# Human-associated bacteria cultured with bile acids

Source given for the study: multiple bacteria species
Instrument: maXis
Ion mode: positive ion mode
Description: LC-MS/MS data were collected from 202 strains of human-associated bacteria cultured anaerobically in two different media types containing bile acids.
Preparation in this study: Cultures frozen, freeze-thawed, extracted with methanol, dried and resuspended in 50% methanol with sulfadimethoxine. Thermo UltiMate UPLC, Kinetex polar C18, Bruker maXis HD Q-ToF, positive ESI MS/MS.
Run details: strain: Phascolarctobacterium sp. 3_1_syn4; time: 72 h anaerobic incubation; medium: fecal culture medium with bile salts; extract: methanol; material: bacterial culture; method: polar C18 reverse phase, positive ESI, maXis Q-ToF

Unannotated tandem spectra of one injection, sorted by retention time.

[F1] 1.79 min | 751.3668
Mass	INTENSITY
751.3708	100
451.1916	22
749.3384	18
526.1715	17
244.1724	16
497.2390	15
390.6521	14
130.1016	14
380.1309	14
602.8511	14
181.1054	13
610.3503	13
301.1957	13
463.1860	13
204.1324	12
235.0651	12
617.7897	11
297.1261	11
215.1422	11
697.1237	11
254.0855	10
380.8521	10
283.1044	10
583.6181	10
488.1732	10
189.0867	9
527.2885	9
609.2463	9

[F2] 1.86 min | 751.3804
Mass	INTENSITY
751.3723	100
301.1905	27
451.1987	18
244.1666	14
380.1565	12
423.1999	12
245.1671	9
470.1990	8
282.1455	8
537.6862	8
204.0847	7
456.1668	7
155.0836	7
244.1035	7
87.0406	7
129.0909	7
348.1281	7
352.7726	7
484.1697	7
511.6573	7
179.0808	7
491.2042	6
496.1347	6
610.4067	6
628.0889	6
653.9283	6
199.9846	6
549.2814	6

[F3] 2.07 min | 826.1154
Mass	INTENSITY
622.0274	100
188.0711	30
205.0986	18
623.0349	16
189.0742	11
621.9550	4
146.0598	4
280.1256	4
190.0782	3
159.0930	3
132.0809	3
540.0042	3
206.1055	2
541.2203	2
685.0200	2
130.0670	2
486.4064	2
811.2930	2
144.0844	2
372.1670	2
613.8936	2
625.3528	2
453.2132	2
773.8384	2
389.0435	2
412.0984	2
494.0940	2
395.9217	2

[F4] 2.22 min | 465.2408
Mass	INTENSITY
129.1014	100
86.0932	91
186.1226	90
129.0650	88
143.0800	83
285.1949	82
333.1792	81
86.0593	81
257.1260	79
342.2189	73
84.0800	70
155.0811	67
203.1036	63
229.1337	63
152.0557	62
110.0707	58
197.1303	58
200.1022	56
173.0941	55
143.1192	54
356.1963	50
169.1084	49
187.1124	47
370.2118	47
460.2406	46
130.1027	45
132.0121	44
226.1540	44

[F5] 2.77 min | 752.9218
Mass	INTENSITY
215.1399	100
344.1852	61
453.2421	60
653.3660	57
635.3546	36
588.3036	32
436.2239	24
340.1619	23
392.1890	21
638.3475	21
654.3654	20
428.2430	19
636.3484	18
523.2584	17
657.3226	16
358.1757	16
711.9232	16
112.0744	15
438.1919	15
312.1763	15
465.2362	15
626.3896	14
637.3586	14
486.2660	13
504.5116	13
282.1484	13
515.2810	13
478.2753	12

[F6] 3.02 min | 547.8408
Mass	INTENSITY
376.2144	100
86.0964	62
231.1718	33
313.6902	29
362.2130	29
362.7132	19
432.7654	19
547.8344	18
240.1599	17
314.1908	17
377.2212	17
183.1512	17
169.1360	13
327.1985	13
433.2577	13
399.1984	13
292.8299	11
354.2237	11
205.1015	10
488.9973	10
235.1077	10
400.1962	10
97.0282	9
263.0847	9
535.9686	9
328.1944	9
201.1208	9
446.1326	9

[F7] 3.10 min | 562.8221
Mass	INTENSITY
227.1053	100
171.1485	70
199.1088	64
342.1847	57
472.2915	45
455.2642	45
344.1827	38
245.1315	36
326.1797	33
555.3268	29
120.0831	29
86.0953	27
345.1874	27
199.1458	24
292.1718	20
359.2079	20
214.1443	20
229.1183	19
358.2172	17
456.2771	17
84.0440	16
473.2919	16
195.1131	15
539.3027	15
486.2660	15
183.1105	15
217.1361	13
343.1931	13

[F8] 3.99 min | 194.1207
Mass	INTENSITY
135.0444	100
107.0482	40
136.0454	23
136.9697	11
169.1428	11
116.9534	10
146.0310	10
87.0246	10
154.8935	9
84.9600	9
150.9369	9
123.0664	9
154.9420	9
180.9098	8
137.0468	8
102.9364	7
107.0334	7
109.0546	7
110.9762	7
118.9196	7
148.9243	5

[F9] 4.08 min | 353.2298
Mass	INTENSITY
353.2303	100
333.1764	14
351.1906	13
336.9295	13
198.1504	13
253.1550	12
194.0343	12
147.1113	11
235.0006	11
288.9797	11
179.8923	11
254.0763	11
266.1230	11
241.0682	10
245.0802	10
103.0532	10
137.0033	10
211.1490	10
214.1683	10
157.1002	10
324.2186	10
164.0348	9
234.9341	9
205.1306	9
295.2043	9
140.0014	9
172.9555	9
142.0309	8

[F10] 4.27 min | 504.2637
Mass	INTENSITY
504.2639	100
486.2647	14
501.4424	5
349.1810	5
340.9103	4
154.9419	4
272.1139	4
375.0714	4
438.2554	4
273.1019	4
144.9269	3
379.8827	3
363.9399	3
161.1284	3
345.1683	3
424.2591	3
472.2441	3
98.0593	3
132.9578	3
272.1595	3
380.0933	3
502.3324	3
260.9994	3
302.8317	3
353.2410	3
461.2831	3
264.9569	3
460.6752	3

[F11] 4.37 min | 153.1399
Mass	INTENSITY
153.1383	100
134.9417	13
99.0687	13
110.0356	12
113.0237	11
91.9053	10
125.1054	10
84.9579	8
131.9174	8
120.9338	8
82.9789	7

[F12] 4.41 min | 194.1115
Mass	INTENSITY
135.0437	100
107.0485	41
136.0479	21
168.9200	19
152.9556	8
118.0564	7
148.9941	7
132.9843	6
168.8586	6
77.0394	6
79.0563	5
150.9425	5
152.9307	5
182.9584	5
151.0059	5
168.9942	5
140.0434	5
84.9602	5
133.0661	4
150.0890	4
98.0581	4
116.9937	4
169.9224	4
118.9208	4
150.0536	4
94.9426	3
170.9123	3
136.9347	3

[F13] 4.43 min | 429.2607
Mass	INTENSITY
429.2651	100
286.1194	14
249.3119	13
208.8812	12
221.0998	12
281.0190	10
301.1502	10
154.8891	10
300.2056	10
160.9767	9
303.1999	9
312.9037	9
206.9250	9
234.9618	9
335.0457	9
270.9511	8
253.0795	8
315.0738	8
324.3745	8
240.8956	8
308.9060	8
131.9392	7
378.9008	7
144.9909	7
307.8422	6
93.0690	6
372.2564	6
377.0001	6

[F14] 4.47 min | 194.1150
Mass	INTENSITY
135.0438	100
107.0491	65
154.9421	14
161.9757	11
188.9250	10
128.0304	9
103.9546	7
108.9646	7
170.0591	7
148.0731	6
105.0048	5
172.9560	5
174.0871	5
98.0636	5
135.0969	5
105.0690	5
134.8849	4
131.9511	4

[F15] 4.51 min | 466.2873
Mass	INTENSITY
283.2430	100
284.2476	32
159.1184	29
107.0841	25
134.0282	22
99.9883	18
309.2566	18
429.2613	16
327.2706	16
130.0661	15
201.1608	15
173.1344	14
419.1322	14
451.2780	14
131.0835	14
415.0070	13
413.2475	13
255.2025	13
270.8057	12
136.0285	12
165.1303	12
213.1647	12
178.8835	12
123.0829	11
135.1149	11
405.2003	11
189.1606	11
197.1339	11

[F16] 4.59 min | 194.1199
Mass	INTENSITY
135.0434	100
107.0488	34
84.9599	11
109.0407	8
167.0542	6
85.9450	6
148.9377	6
98.9852	6
108.0521	6
107.9296	6
167.0161	6
154.9450	5
180.9087	5
178.9150	5
113.9388	5
150.8383	4
172.9563	4
164.0564	4
132.9088	4
132.9268	4

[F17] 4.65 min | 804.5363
Mass	INTENSITY
804.5379	100
217.1452	20
701.7345	17
409.2474	15
221.1308	14
447.2869	14
388.9763	14
719.9156	14
801.3177	14
669.0887	14
521.7353	13
153.1029	13
357.1718	12
309.9194	12
123.0422	12
294.0858	12
299.1367	12
424.7694	12
212.1023	11
572.2987	11
625.8544	11
677.8497	11
715.7076	11
456.7976	11
787.3668	11
744.8429	11
572.0370	11
712.0018	11

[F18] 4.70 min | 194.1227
Mass	INTENSITY
135.0432	100
107.0486	69
136.0469	15
188.9346	10
98.9911	10
149.0462	9
117.9345	8
136.9319	8
120.0811	8
140.9472	8
180.9123	8
78.9831	7
128.0029	7
115.0049	7
121.0236	6
131.9463	6
108.0686	6
108.0507	6
137.9637	6
186.9395	5
132.9050	5
133.9094	5
111.9779	5
137.0450	5
143.9772	4

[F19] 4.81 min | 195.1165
Mass	INTENSITY
135.0441	100
107.0490	66
136.0482	37
108.0502	15
138.9529	9
80.9635	8
91.0535	8
95.0490	8
176.0981	7
165.9010	7
112.9426	7
133.0662	7
92.9009	6
84.9587	6
112.0268	6
179.0377	6
131.9491	5
149.9632	5
98.0574	5
149.1044	4
188.9240	4
158.9372	4
143.8711	4

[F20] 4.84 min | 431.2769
Mass	INTENSITY
431.2808	100
429.2598	12
294.1130	10
356.1825	9
224.0389	9
272.8512	9
327.0625	8
220.0274	8
315.1720	8
275.9479	8
152.9707	8
184.0522	8
233.0709	8
349.1789	7
157.0780	7
80.9458	6
205.0423	6
243.0036	6
275.1006	6
191.9225	6
344.1872	6
158.9737	6
99.9842	6
312.8867	6
367.1705	6
405.9120	6
154.0159	6
324.9854	6

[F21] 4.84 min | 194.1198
Mass	INTENSITY
135.0435	100
107.0490	46
136.9330	13
133.9789	11
82.9310	9
91.0555	9
105.0433	9
136.0473	8
106.0501	8
152.9063	8
154.9417	8
135.0943	7
174.0572	6
84.9564	6
178.9238	6
137.0474	5
162.9161	5
182.9033	4
109.9300	4

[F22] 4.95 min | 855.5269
Mass	INTENSITY
855.5300	100
465.2514	53
447.2445	38
355.2642	18
466.2563	9
373.2723	8
431.2755	8
483.2571	8
448.2556	7
484.2808	7
807.4929	6
474.2411	5
579.8298	5
257.1259	5
726.8581	5
229.0778	4
313.2287	4
459.1550	4
480.1311	4
195.1355	4
516.0858	4
556.2303	4
624.2449	4
624.3491	4
651.3913	4
428.1967	4
736.4027	4
217.1311	4

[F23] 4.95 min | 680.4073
Mass	INTENSITY
355.2628	100
356.2695	36
373.2782	19
465.2554	12
357.2707	11
447.2404	10
437.2721	9
410.2570	8
483.2689	7
245.1559	6
428.2778	6
651.3805	6
419.2574	5
545.2156	5
633.4137	5
649.2444	4
431.2773	4
410.7601	4
571.1160	4
633.9078	4
469.2451	3
494.7064	3
231.1783	3
375.2745	3
456.9281	3
615.8530	3
374.2795	3
606.3265	3

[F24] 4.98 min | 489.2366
Mass	INTENSITY
465.2525	100
447.2453	96
431.2750	73
453.2597	44
80.9485	25
429.2331	23
489.2404	20
355.2700	20
213.1613	20
448.2388	20
393.2080	17
130.0460	17
432.2816	17
466.2553	15
425.1249	15
337.2565	15
356.2687	15
456.7564	15
352.6652	14
420.2188	14
426.9593	14
433.2487	14
483.2608	14
427.7122	13
237.1656	13
422.2120	12
267.2088	12
182.9129	12

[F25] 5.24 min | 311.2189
Mass	INTENSITY
311.2213	100
84.9611	17
209.1157	14
262.9237	12
248.9340	12
99.9871	10
142.9645	10
204.9279	10
219.8765	10
240.9253	10
250.8748	10
235.8762	9
243.9146	9
230.8810	9
263.9098	9
194.9514	9
196.9465	9
145.0240	8
167.0621	8
244.8362	8
163.0393	8
218.8682	8
248.1532	8
254.1442	8
163.0736	7
275.2028	7
83.0836	7
185.0642	7

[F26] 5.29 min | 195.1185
Mass	INTENSITY
135.0448	100
107.0488	68
174.9742	17
155.9746	11
106.0778	11
84.9596	10
91.0550	10
136.0524	10
114.9764	10
170.9588	10
98.0617	9
105.0483	9
133.9294	9
124.9918	9
92.8966	8
192.9185	8
152.9345	8
101.9433	7
133.0050	7
108.0524	7
170.9294	6
136.9327	5
92.9466	5
152.0824	4

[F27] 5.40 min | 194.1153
Mass	INTENSITY
135.0434	100
107.0500	56
123.9660	10
127.9445	9
102.9444	8
136.9328	8
117.9578	8
84.9361	8
185.0926	8
118.9188	7
84.9560	7
118.9803	7
98.9844	7
126.0366	7
110.9746	6
135.0189	6
105.0636	6
154.0706	6
171.9616	6
180.9297	6
185.9289	6
98.0954	6
181.1317	6
131.9179	5

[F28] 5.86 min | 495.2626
Mass	INTENSITY
184.0728	100
104.1069	42
86.0934	15
161.0318	11
220.9366	11
115.9605	11
391.7659	11
458.9349	11
389.1562	10
339.2263	10
416.7606	10
455.2807	10
381.1875	10
342.0822	10
186.0764	9
125.9972	9
298.9170	9
333.8642	9
223.0987	8
311.2477	8
190.9175	8
199.0354	8
358.9480	8
420.7697	8
124.9962	8
143.0938	8
233.9806	8
323.9092	8

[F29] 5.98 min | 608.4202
Mass	INTENSITY
357.2809	100
449.2584	34
358.2832	30
431.2475	14
467.2679	12
339.2682	7
412.2730	7
359.2865	6
403.7725	5
450.2639	5
608.4177	4
215.1775	4
195.1393	4
412.7737	4
394.2665	3
229.1930	3
468.2691	3
432.2472	3
403.2705	3
421.2781	3
321.2554	3
243.2114	3
167.1082	2
275.1990	2
394.7646	2
413.2360	2
599.4133	2
181.1209	2

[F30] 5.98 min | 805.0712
Mass	INTENSITY
415.2823	100
416.2862	20
433.2935	17
357.2795	7
608.4179	5
608.9214	4
413.2664	4
434.2974	3
609.4226	2
417.2889	2
358.2821	2
599.4141	2
414.2738	1

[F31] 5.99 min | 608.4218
Mass	INTENSITY
357.2797	100
449.2579	33
358.2839	23
431.2493	13
467.2688	11
412.2733	7
339.2668	5
412.7723	4
450.2588	4
432.2527	4
109.1018	4
394.2631	4
468.2728	4
359.2833	3
161.1354	3
403.2724	3
221.1540	3
394.7666	3
403.7625	3
149.1296	3
608.4174	3
275.2002	3
243.2119	2
472.2657	2
422.2842	2
249.1834	2
421.7847	2
421.2867	2

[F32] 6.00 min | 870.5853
Mass	INTENSITY
337.2747	100
478.2933	82
338.2784	33
460.2837	26
479.2984	23
461.2887	11
417.2378	10
475.2425	8
339.2811	7
306.2779	5
216.0623	4
263.2401	4
217.0729	4
474.2450	4
839.5096	3
473.2289	3
429.2301	3
198.0528	3
357.2792	3
131.0872	3
480.2979	3
476.1988	3
437.2618	2
142.0247	2
475.7975	2
412.2138	2
465.1846	2
476.2426	2

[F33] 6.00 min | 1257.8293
Mass	INTENSITY
473.2417	100
475.2409	28
474.2430	26
865.5270	8
476.2377	5
866.5306	3
867.5346	3
830.5917	2
829.5514	2
477.2343	2
357.2814	2
670.3890	1
437.2663	1
80.9461	1
415.2827	1
638.3089	1
471.2376	1
669.8800	1
851.4898	1
672.9178	1
670.9034	1

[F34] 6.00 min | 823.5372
Mass	INTENSITY
823.5380	100
431.2524	44
449.2558	43
467.2680	29
437.1888	17
450.2581	13
627.3885	11
432.2570	11
437.2589	10
451.2663	10
415.2800	9
627.8821	8
429.2087	8
468.2754	8
339.2697	7
123.1207	7
433.2762	6
415.3611	6
430.2365	6
447.2460	6
197.1272	6
357.2819	5
307.1644	5
415.2021	5
502.2223	5
780.5253	5
276.2029	5
394.1751	5

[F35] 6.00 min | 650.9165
Mass	INTENSITY
454.7701	100
473.2008	92
357.2809	36
445.7622	33
516.2393	27
455.2735	25
475.1971	24
449.2567	22
462.7245	15
358.2785	14
478.2917	14
481.1843	13
479.6751	13
602.7574	13
612.8991	13
435.2207	13
539.1896	13
459.1886	12
455.7689	12
402.1860	11
161.1335	11
273.2215	11
454.9903	11
257.1224	10
356.2709	10
556.2212	10
567.2178	10
313.2687	10

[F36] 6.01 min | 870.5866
Mass	INTENSITY
337.2752	100
478.2908	74
475.2349	27
479.3014	18
460.2817	18
338.2776	15
474.2408	14
473.2306	10
263.2410	9
476.2385	9
520.3371	8
429.2115	7
306.2805	7
357.2768	7
307.2855	6
415.2849	6
476.2932	6
437.2683	5
461.2960	5
475.7967	5
489.2425	5
155.0108	5
463.1893	5
477.3021	4
627.3947	4
446.1707	4
476.8050	4
481.1917	4

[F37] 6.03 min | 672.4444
Mass	INTENSITY
475.7936	100
357.2808	30
476.2961	26
104.1065	16
289.1564	16
520.3422	15
280.1437	12
449.2599	11
476.7933	11
467.2732	11
358.2855	6
626.2877	6
476.7676	6
415.2824	5
573.1905	5
522.3506	5
184.0722	4
521.3499	4
413.2440	4
284.6898	4
450.2644	4
476.2013	4
612.7537	4
271.0168	4
281.1491	4
485.6992	4
432.2603	4
289.1054	4

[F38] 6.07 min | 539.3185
Mass	INTENSITY
483.2495	100
104.1063	45
484.2509	10
86.0938	8
146.9796	8
473.2041	4
337.2800	4
127.1016	3
484.2924	3
201.1666	3
238.2238	2
494.7628	2
163.0671	2
500.0873	2
177.9967	2
356.0768	2
432.7272	2
464.0085	2
406.1225	2
432.4248	2
245.1456	2
466.5040	2
245.2320	2
449.2614	2
235.1707	2
484.7516	2
481.2625	2
105.1106	2

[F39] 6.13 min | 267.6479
Mass	INTENSITY
186.2235	100
104.1067	38
162.9467	32
107.0511	27
86.0937	27
223.0656	24
240.0999	21
186.0295	20
208.1074	20
213.1336	20
156.8923	18
208.9441	18
197.0068	17
91.0561	17
174.0074	17
181.0336	16
140.9670	15
177.1654	15
131.9351	15
163.0200	15
165.0199	14
227.0681	14
209.1150	13
202.8963	12
150.9704	10
136.9318	10

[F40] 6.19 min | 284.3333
Mass	INTENSITY
190.8745	100
214.8812	68
197.8954	64
279.0973	62
140.0034	59
164.9961	59
172.8633	54
219.8725	54
220.8877	51
231.8934	51
112.0088	50
119.0821	50
213.8853	50
158.1872	46
224.8571	45
158.9544	41
212.9292	41
137.0980	39
118.9211	30

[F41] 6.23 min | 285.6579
Mass	INTENSITY
184.0720	100
243.1339	97
112.9919	84
158.0406	51
170.9894	49
240.0992	45
256.3009	44
257.0620	43
222.9932	42
242.0984	41
187.0274	39
115.0745	37
283.1248	36
231.8613	35
181.0132	33
104.1087	31
203.9852	31
192.9522	30
222.9449	30
238.9206	30
256.0285	30
86.0944	27
162.9479	27
266.8596	27
258.8873	24
242.9059	23
128.1403	19
283.2033	18

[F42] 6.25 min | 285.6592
Mass	INTENSITY
184.0732	100
234.0633	100
224.1055	85
189.9620	83
102.0597	80
80.9466	68
112.9935	68
212.2393	62
155.0341	61
270.1648	61
118.9208	58
174.9613	57
262.9823	56
109.0996	54
256.0040	52
196.0880	51
162.9688	49
275.2142	48
116.9710	47
236.2020	47
244.9630	47
283.3149	46
187.1119	44
147.9605	43
86.0945	42
101.0586	42
246.9024	42
268.8918	40

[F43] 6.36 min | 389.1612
Mass	INTENSITY
247.0450	100
91.0539	62
211.0277	58
287.0624	48
229.0336	45
323.0753	44
306.0698	35
305.0651	34
212.0228	29
213.0193	22
324.0779	17
325.0663	16
201.0133	15
230.0357	14
271.0253	14
289.0372	13
271.0843	13
209.0283	12
269.0435	12
121.0744	10
241.1962	10
288.0500	10
270.0433	10
203.1438	9
248.0370	9
249.0524	9
184.9088	9
205.0003	9

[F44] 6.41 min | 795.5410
Mass	INTENSITY
795.5460	100
538.5253	38
207.9754	14
279.9461	13
556.6877	13
433.2325	13
184.9838	12
384.3412	12
258.8101	11
320.8813	11
156.9400	11
332.9397	11
142.9415	10
521.1576	10
577.0087	10
763.0975	10
539.5311	9
536.9871	8
560.3636	8
793.4666	8
117.9597	8
437.1913	8
500.9519	8
687.3952	8
695.9973	7
133.9739	7
323.8533	7
427.8386	7

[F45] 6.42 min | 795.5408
Mass	INTENSITY
795.5392	100
184.0722	20
117.9600	17
538.5618	17
539.5292	16
525.2686	14
538.5135	13
291.0860	12
470.1555	12
282.0138	11
451.2473	11
457.1205	11
247.0930	10
445.2517	10
742.3840	10
283.0176	10
437.2841	10
289.1810	10
712.9437	10
793.4945	9
422.8504	9
81.0686	9
256.9550	9
688.9578	9
500.1242	9
757.1776	9
620.5911	8
710.9532	8

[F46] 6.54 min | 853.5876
Mass	INTENSITY
853.5844	100
315.1870	17
184.0755	17
792.9529	17
515.0029	14
275.9617	13
360.3222	13
392.0648	13
402.9012	12
157.0384	12
111.0863	11
204.0983	11
649.6385	11
317.3249	11
260.1702	10
218.0721	9
359.7952	9
551.3229	9
567.3103	9
117.9578	9
599.1642	9
705.9640	9
189.0258	9
515.8951	8
351.1807	8
550.9164	8
407.1074	8
158.9727	8

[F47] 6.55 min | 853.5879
Mass	INTENSITY
853.5817	100
323.9921	11
86.0966	9
267.1559	9
668.6451	9
184.0815	8
547.8930	8
287.0063	8
253.1952	7
460.7608	7
426.8413	7
671.6135	7
162.9088	6
536.4373	6
794.0217	6
238.9689	6
185.0088	6
464.9262	6
614.1176	6
797.0405	6
371.1786	6
502.1485	6
536.1956	6
563.9932	6
312.8281	5
80.9480	5
448.8189	5
657.3892	5

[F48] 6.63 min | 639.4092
Mass	INTENSITY
639.4137	100
158.9643	11
120.0805	10
637.1002	10
312.8285	9
106.9672	9
303.0193	8
593.2468	8
170.0897	8
284.2654	7
351.1527	7
290.9882	7
301.1855	7
343.1307	7
599.0001	7
344.7653	7
597.1695	7
636.4697	6
123.0753	6
184.8819	6
281.9738	6
437.2657	6
381.1130	5
507.3004	5
407.0486	5
482.9514	5
346.2314	5
600.1519	5

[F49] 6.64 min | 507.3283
Mass	INTENSITY
507.3275	100
337.2520	10
195.0038	10
399.2334	10
256.9091	9
199.0619	9
219.0253	9
121.0276	8
463.4416	8
171.0643	8
391.3147	8
117.0138	8
390.9839	8
181.0843	7
291.8931	7
80.9470	7
214.9833	7
152.9235	6
211.8802	6
306.2749	6
311.2631	6
432.0743	6
465.2139	6
202.1314	6
266.1678	6
371.8249	6
500.2696	6
97.0653	6

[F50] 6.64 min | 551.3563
Mass	INTENSITY
551.3528	100
230.1705	20
95.0872	14
415.0209	14
493.2538	12
187.0573	12
406.3689	12
343.3148	11
141.0191	11
197.0599	11
267.1104	11
282.2781	11
195.1020	10
459.1467	10
543.5914	10
248.9842	10
422.1773	9
162.9068	9
290.7964	9
448.3250	9
104.1035	8
390.2335	8
401.9930	7
477.1156	7
472.0608	7
548.3931	7
535.3765	7
504.9291	6

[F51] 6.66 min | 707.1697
Mass	INTENSITY
707.1636	100
184.0741	67
441.7587	12
186.0803	12
473.3896	12
117.0909	11
117.9629	10
689.4373	10
554.7422	10
503.3561	10
104.1075	9
262.0760	9
377.2010	9
442.8723	9
472.2368	9
284.7709	8
487.2794	8
115.0764	8
226.9508	8
505.2519	8
86.1038	7
197.0809	7
200.9504	7
322.7865	7
336.1282	7
642.0314	7
218.8957	7
223.0598	7
